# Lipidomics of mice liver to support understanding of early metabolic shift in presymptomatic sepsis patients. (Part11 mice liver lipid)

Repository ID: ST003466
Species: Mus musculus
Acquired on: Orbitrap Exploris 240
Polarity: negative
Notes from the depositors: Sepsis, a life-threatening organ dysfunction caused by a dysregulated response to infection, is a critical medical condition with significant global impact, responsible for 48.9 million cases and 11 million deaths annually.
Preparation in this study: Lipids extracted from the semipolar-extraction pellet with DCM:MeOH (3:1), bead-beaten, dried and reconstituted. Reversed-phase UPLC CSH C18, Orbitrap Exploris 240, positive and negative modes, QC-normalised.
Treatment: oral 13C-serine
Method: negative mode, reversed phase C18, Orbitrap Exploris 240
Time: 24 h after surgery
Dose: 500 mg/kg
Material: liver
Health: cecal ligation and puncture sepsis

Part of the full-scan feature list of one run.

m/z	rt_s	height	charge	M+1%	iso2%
214.783	190	5.7e4	-	-	-
641.107	190	2.5e5	1	55	39
505.172	190	1.7e5	1	25	32
517.277	190	1.4e5	1	28	-
410.176	190	7.3e4	-	-	-
541.148	191	1.5e5	1	26	-
545.272	191	1.5e5	1	31	-
465.247	191	7.6e4	-	-	-
502.138	192	9.9e4	-	-	-
313.054	192	7.0e4	-	-	-
607.328	192	6.6e4	-	-	-
665.137	193	2.4e5	1	53	28
221.842	194	2.1e5	-	-	-
215.868	194	1.4e5	-	-	-
271.007	194	1.0e5	-	-	-
700.020	194	7.3e4	-	-	-
725.123	194	2.6e5	1	61	-
521.083	194	2.2e5	1	46	20
681.096	194	2.2e5	1	47	37
647.109	194	1.4e5	1	54	-
611.133	194	5.8e4	-	-	-
573.109	195	2.8e5	1	45	24
535.135	195	2.6e5	1	51	24
572.112	195	2.6e5	-	-	-
203.087	195	1.4e5	-	-	-
649.130	195	1.1e5	1	55	-
623.109	195	9.7e4	-	-	-
446.906	195	8.8e4	-	-	-
693.034	195	8.7e4	-	-	-
607.137	195	7.1e4	-	-	-
449.080	195	7.0e4	-	-	-
598.130	195	6.9e4	-	-	-
624.109	195	6.7e4	-	-	-
683.005	195	6.4e4	-	-	-
719.091	195	6.3e4	-	-	-
701.086	195	6.3e4	-	-	-
720.011	195	5.9e4	1	50	82
680.057	196	3.2e5	1	46	31
663.995	196	1.8e5	1	44	-
257.819	196	1.3e5	-	-	-
492.109	196	8.6e4	-	-	-
232.915	196	8.4e4	-	-	-
203.082	196	8.1e4	-	-	-
625.105	196	6.7e4	-	-	-
695.032	196	6.0e4	-	-	-
727.124	196	1.1e5	1	43	-
494.106	196	7.8e4	-	-	-
504.135	197	7.9e4	-	-	-
762.534	198	1.3e5	1	54	-
254.957	198	9.3e4	-	-	-
229.920	202	1.0e5	-	-	-
200.859	202	9.8e4	-	-	-
209.834	202	8.1e4	-	-	-
217.866	202	7.9e4	-	-	-
225.799	202	7.4e4	-	-	-
303.939	202	6.4e4	-	-	-
225.897	204	5.7e4	-	-	-
621.111	205	7.5e4	1	58	25
762.534	206	8.8e4	1	42	-
611.133	206	8.8e4	1	50	29
744.046	206	5.6e4	1	51	-
521.083	207	2.8e5	1	54	38
746.024	207	1.3e5	1	47	75
647.108	207	7.8e4	-	-	-
737.993	207	6.6e4	1	59	-
735.995	207	5.7e4	-	-	-
242.898	208	6.2e4	-	-	-
218.817	208	6.2e4	-	-	-
681.077	214	1.0e5	1	53	38
621.111	216	8.5e4	1	38	-
261.892	221	7.1e4	-	-	-
300.902	222	1.0e5	-	-	-
995.460	224	3.2e5	1	65	-
771.146	224	3.1e5	1	64	-
203.074	224	1.9e5	-	-	-
854.053	224	1.9e5	1	87	68
842.151	224	1.8e5	-	-	-
1063.447	224	1.3e5	1	76	-
1001.477	224	1.3e5	-	-	-
486.882	224	1.3e5	-	-	-
891.169	224	1.3e5	-	-	-
985.444	224	1.2e5	-	-	-
834.550	224	1.1e5	-	-	-
225.025	224	9.8e4	-	-	-
356.923	224	8.9e4	-	-	-
848.008	224	3.5e5	1	50	44
844.014	224	3.2e5	1	60	109
843.147	224	3.2e5	1	71	46
1420.262	224	3.2e5	1	104	87
1456.239	224	3.1e5	1	117	-
755.174	224	3.1e5	-	-	-
297.047	224	2.7e5	-	-	-
201.071	224	2.7e5	-	-	-
746.167	224	2.7e5	1	73	59
756.174	224	2.6e5	1	59	-
241.057	224	2.4e5	-	-	-
240.059	224	2.1e5	-	-	-
815.154	224	2.1e5	1	54	-
843.062	224	1.8e5	1	82	70
842.067	224	1.8e5	-	-	-
